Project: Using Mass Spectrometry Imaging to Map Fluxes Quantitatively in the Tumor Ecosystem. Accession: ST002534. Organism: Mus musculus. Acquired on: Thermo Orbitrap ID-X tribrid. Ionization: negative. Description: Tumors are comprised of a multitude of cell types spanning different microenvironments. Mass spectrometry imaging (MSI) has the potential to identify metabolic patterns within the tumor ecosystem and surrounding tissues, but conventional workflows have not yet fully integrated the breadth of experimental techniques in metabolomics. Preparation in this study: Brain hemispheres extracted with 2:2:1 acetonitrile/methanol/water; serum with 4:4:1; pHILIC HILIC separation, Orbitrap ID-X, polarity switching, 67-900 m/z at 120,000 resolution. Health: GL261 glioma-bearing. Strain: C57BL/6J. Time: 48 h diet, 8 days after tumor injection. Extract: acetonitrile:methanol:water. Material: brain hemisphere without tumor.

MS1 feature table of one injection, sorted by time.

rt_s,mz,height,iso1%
36,93.001,3.2e4,-
36,95.980,2.5e4,-
41,239.067,3.3e4,-
41,749.493,2.3e4,-
43,92.727,2.4e4,-
43,76.059,2.3e4,-
43,227.165,1.8e4,-
45,369.220,1.9e4,-
45,101.061,1.5e4,-
46,687.519,2.9e4,-
46,225.186,2.7e4,-
46,249.078,2.4e4,-
46,789.524,2.2e4,-
46,319.227,1.7e4,-
46,249.150,1.6e4,-
46,211.170,1.2e4,-
48,599.320,3.3e4,-
48,203.129,2.4e4,-
48,818.555,2.1e4,-
48,661.503,1.8e4,-
48,826.559,1.8e4,-
50,215.165,3.0e4,-
50,199.134,2.5e4,-
50,279.124,2.4e4,-
50,285.126,2.4e4,-
50,447.275,1.7e4,-
50,233.155,1.2e4,-
50,215.129,1.2e4,-
51,177.092,3.3e4,-
51,126.905,3.1e4,-
51,459.202,2.9e4,-
51,223.028,2.2e4,-
51,104.043,2.1e4,-
51,375.275,1.9e4,-
51,197.118,1.8e4,-
51,153.092,1.7e4,-
51,78.959,1.7e4,-
51,413.197,1.7e4,-
51,173.081,1.4e4,-
51,127.113,1.3e4,-
51,74.991,1.3e4,-
51,353.233,1.2e4,-
51,213.113,1.2e4,-
51,791.592,1.1e4,-
51,277.166,1.1e4,-
51,301.166,9.5e3,-
51,202.079,3.5e3,-
53,101.024,2.6e4,-
53,85.029,2.1e4,-
53,196.025,1.9e4,-
53,127.076,1.5e4,-
53,401.290,1.5e4,-
53,121.029,1.4e4,-
53,241.145,1.4e4,-
53,892.571,1.4e4,-
53,241.108,1.4e4,-
53,197.082,1.3e4,-
53,789.573,1.3e4,-
53,571.289,1.3e4,-
53,199.098,1.3e4,-
53,155.071,1.0e4,-
53,154.087,8.5e3,-
55,243.045,2.7e4,-
55,112.052,2.4e4,-
55,83.025,2.0e4,-
55,165.041,1.8e4,-
55,313.119,1.6e4,-
55,360.239,1.4e4,-
55,68.996,1.4e4,-
55,96.977,1.2e4,-
55,88.040,1.1e4,-
55,206.163,9.7e3,-
55,149.009,8.3e3,-
55,205.087,7.7e3,-
55,226.181,7.3e3,-
56,462.299,3.3e4,29
56,227.129,2.5e4,-
56,481.247,2.3e4,-
56,207.012,2.1e4,-
56,211.098,1.7e4,-
56,172.991,1.6e4,-
56,129.056,1.6e4,-
56,628.325,1.5e4,46
56,464.315,1.4e4,34
56,229.156,1.4e4,-
56,130.931,1.2e4,-
56,182.964,8.8e3,-
56,572.218,6.1e3,-
56,229.108,6.0e3,-
56,169.051,5.8e3,-
56,267.114,5.7e3,-
56,99.020,4.7e3,-
58,481.750,2.7e4,-
58,147.083,1.0e4,-
58,486.344,6.7e3,-
58,241.087,5.6e3,-
58,132.929,5.4e3,-
58,480.742,4.8e3,-
58,792.595,4.6e3,-
58,99.045,4.4e3,-
60,126.905,2.9e4,-
60,540.331,2.8e4,29
60,112.052,2.6e4,-
60,604.325,2.5e4,-
60,116.928,2.4e4,-
60,409.236,2.4e4,-
60,95.980,2.2e4,-
60,843.560,2.1e4,-
60,169.087,2.1e4,-
60,128.035,1.8e4,-
60,93.035,1.7e4,-
60,136.040,1.5e4,-
60,436.284,1.3e4,-
60,205.108,1.3e4,-
60,457.247,9.9e3,-
60,75.962,9.7e3,-
60,73.029,9.5e3,-
60,770.923,9.3e3,-
60,771.931,9.3e3,124
60,566.346,8.8e3,-
60,183.066,8.6e3,-
60,345.207,8.4e3,-
60,130.087,8.1e3,-
60,467.735,7.9e3,-
60,886.555,7.8e3,-
60,155.002,6.8e3,-
60,554.346,6.6e3,-
60,568.361,6.4e3,-
60,113.061,5.7e3,-
60,580.325,5.5e3,-
60,102.056,5.2e3,-
60,96.985,4.9e3,-
60,437.267,4.7e3,-
60,117.929,3.4e3,-
62,101.024,3.0e4,-
62,237.125,2.5e4,-
62,78.959,2.1e4,-
62,227.093,1.3e4,-
62,435.252,1.3e4,-
62,135.045,1.3e4,-
62,406.273,9.7e3,-
62,471.262,9.7e3,45
62,138.020,8.7e3,-
62,270.813,7.7e3,-
62,261.134,7.0e3,-
62,140.986,6.3e3,-
62,154.998,5.6e3,-
62,239.140,5.4e3,-
63,85.030,3.3e4,-
63,87.045,2.8e4,-
63,161.082,2.2e4,-
63,83.025,2.2e4,-
63,159.066,1.9e4,-
63,87.009,1.6e4,-
63,188.093,1.6e4,-
63,189.077,1.5e4,-
63,143.035,1.4e4,-
63,145.051,1.4e4,-
63,203.092,1.2e4,-
63,171.066,1.1e4,-
63,99.009,1.0e4,-
63,201.077,9.8e3,-
63,151.040,8.9e3,-
63,157.050,8.8e3,-
63,127.040,8.6e3,-
63,125.024,8.6e3,-
63,113.024,7.9e3,-
63,139.004,7.1e3,-
63,187.061,6.7e3,-
63,93.019,5.4e3,-
63,161.045,5.1e3,-
63,245.103,5.0e3,-
63,195.030,5.0e3,-
63,97.030,4.8e3,-
63,233.103,4.7e3,-
63,231.087,4.6e3,-
63,141.056,3.8e3,-
65,121.029,1.8e4,-
65,130.051,1.5e4,-
65,123.902,1.2e4,-
65,175.062,1.0e4,-
65,173.045,9.5e3,-
65,96.970,9.0e3,-
65,129.019,6.1e3,-
65,137.035,5.8e3,-
65,111.009,5.5e3,-
65,125.899,4.4e3,-
65,181.051,3.8e3,-
65,100.986,3.7e3,-
65,146.046,3.2e3,-
67,217.083,1.3e4,-
67,169.098,8.6e3,-
67,99.926,8.5e3,-
67,75.009,7.3e3,-
67,187.072,6.6e3,-
67,170.997,4.1e3,-
69,187.040,1.4e4,-
69,270.976,9.5e3,-
69,288.986,6.1e3,-
69,221.013,4.1e3,-
69,89.029,4.1e3,-
69,89.004,3.2e3,-
69,269.980,2.1e3,-
69,114.020,2.0e3,-
69,232.925,1.5e3,-
70,154.947,1.5e4,-
70,172.958,1.2e4,-
70,805.583,5.9e3,39
70,76.012,4.9e3,-
70,772.532,4.2e3,-
70,850.564,2.8e3,-
70,779.565,2.0e3,-
70,830.591,1.9e3,-
72,121.041,1.1e4,-
72,826.565,2.6e3,-
72,700.531,2.0e3,-
74,834.533,3.0e4,-
74,95.980,1.9e4,-
74,746.515,7.5e3,52
74,866.559,7.4e3,-
74,885.554,4.9e3,48
74,818.549,3.0e3,-
74,99.020,2.4e3,-
74,883.526,1.8e3,-
74,832.611,1.7e3,69
74,92.727,1.6e3,-
74,838.564,1.5e3,-
76,194.906,1.8e4,-
76,790.541,1.5e4,36
76,804.579,1.2e4,-
76,762.510,1.1e4,44
76,774.546,7.1e3,60
76,843.561,6.8e3,-
76,870.589,6.7e3,-
76,748.529,5.5e3,39
76,235.954,5.5e3,-
76,836.539,5.4e3,-
76,767.545,4.4e3,-
76,726.546,3.7e3,-
76,786.532,3.6e3,61
76,143.108,3.3e3,-
76,584.357,3.2e3,-
76,810.533,3.0e3,-
76,778.556,2.9e3,-
76,195.906,2.8e3,-
76,738.510,2.8e3,50
76,158.054,2.5e3,-
76,113.061,2.3e3,-
76,751.551,2.3e3,-
76,834.584,2.1e3,69
76,728.557,1.9e3,-
76,826.672,1.6e3,-
76,760.510,1.5e3,-
76,850.604,1.4e3,-
78,78.967,2.9e3,-
78,79.030,2.4e3,-
78,96.009,2.1e3,-
78,857.519,2.0e3,-
78,834.589,1.8e3,77
78,122.044,1.7e3,-
80,91.029,8.0e3,-
80,85.030,5.7e3,-
80,77.970,5.3e3,-
82,765.530,2.1e3,-
84,842.549,8.4e3,-
84,171.139,3.4e3,-
84,89.004,1.7e3,-
84,844.570,1.7e3,-
84,727.541,1.5e3,-
85,108.996,3.1e4,-
85,129.019,2.4e4,-
85,78.967,4.6e3,-
85,867.562,4.3e3,-
85,178.051,3.3e3,-
85,767.537,2.9e3,-
85,272.884,2.7e3,-
85,773.535,2.0e3,-
85,883.537,1.8e3,59
85,789.575,1.7e3,-
85,892.576,1.5e3,-
87,71.014,7.6e3,-
87,79.030,6.1e3,-
87,556.324,6.0e3,-
87,822.580,5.3e3,-
87,117.929,5.1e3,-
87,846.590,4.5e3,-
87,109.041,3.8e3,-
87,885.544,3.6e3,-
87,109.996,1.6e3,-
89,95.980,2.0e4,-
89,92.022,4.4e3,-
89,100.933,4.4e3,-
89,130.931,3.2e3,-
89,99.020,2.4e3,-
89,140.986,2.3e3,-
89,93.009,2.1e3,-
89,154.087,1.7e3,-
89,132.929,1.6e3,-
91,75.962,1.1e4,-
91,130.944,5.8e3,-
91,134.895,4.1e3,-
91,763.514,3.0e3,-
91,162.982,2.4e3,-
91,241.217,1.5e3,-
93,76.969,3.3e4,-
93,91.021,2.8e4,12
93,115.002,1.9e4,-
93,96.977,1.5e4,-
93,116.927,1.3e4,-
93,121.029,7.9e3,-
93,101.061,5.1e3,-
93,255.229,4.7e3,-
93,93.000,4.3e3,-
93,143.108,2.8e3,-
93,818.558,2.3e3,-
93,242.176,2.0e3,-
93,826.681,1.8e3,67
93,722.513,1.8e3,-
95,87.009,3.0e4,-
95,93.001,2.6e4,-
95,100.934,1.1e4,-
95,835.535,8.9e3,-
95,795.562,6.0e3,35
95,92.022,5.9e3,-
95,750.547,3.4e3,-
95,138.019,2.8e3,-
95,789.580,2.2e3,-
95,823.582,2.2e3,-
95,148.040,2.2e3,-
95,744.554,1.8e3,-
95,768.547,1.6e3,-
95,738.502,1.5e3,-
97,791.590,6.5e3,44
97,89.028,2.1e3,-
97,799.653,1.7e3,-
99,114.934,8.3e3,-
99,83.025,5.3e3,-
99,99.020,2.0e3,-
99,857.522,1.4e3,-
101,794.559,1.1e4,-
101,746.516,6.5e3,-
101,133.991,5.2e3,-
101,792.545,4.0e3,-
101,239.140,2.9e3,-
101,700.530,2.5e3,60
101,772.532,2.5e3,-
101,728.554,2.3e3,65
101,727.550,2.0e3,-
101,103.004,1.7e3,-
101,409.235,1.6e3,-
101,716.524,1.6e3,-
102,821.568,9.6e3,-
102,134.047,8.5e3,-
102,848.596,4.6e3,-
102,728.563,2.8e3,-
102,105.936,2.7e3,-
102,294.179,2.6e3,-
102,97.931,2.4e3,-
102,157.050,2.2e3,-
102,125.900,2.1e3,-
102,798.650,2.1e3,-
102,663.566,1.8e3,-
102,149.047,1.8e3,-
102,763.506,1.7e3,-
104,112.051,3.3e4,4
104,117.929,3.0e4,5
104,114.934,1.2e4,-
104,524.278,9.1e3,42
104,462.299,8.7e3,-
104,500.279,7.1e3,29
104,118.927,6.8e3,-
104,198.954,5.8e3,-
104,599.321,5.2e3,46
104,151.040,5.0e3,-
104,123.902,4.8e3,-
104,774.538,4.7e3,-
104,464.315,4.3e3,26
104,585.359,4.0e3,32
104,276.932,3.4e3,-
104,171.066,3.1e3,-
104,87.004,3.0e3,-
104,258.921,2.6e3,-
104,225.161,2.4e3,-
104,167.058,2.3e3,-
104,96.970,2.3e3,-
104,236.105,2.3e3,-
104,597.306,1.8e3,-
104,568.267,1.8e3,-
104,138.987,1.6e3,-
104,290.775,1.6e3,-
106,480.310,2.6e4,20
106,584.358,1.5e4,34
106,582.342,1.5e4,28
106,90.027,1.4e4,-
106,478.293,1.0e4,28
106,99.925,7.7e3,-
106,822.582,5.3e3,-
106,436.284,5.2e3,-
106,112.050,4.5e3,-
106,166.052,4.5e3,-
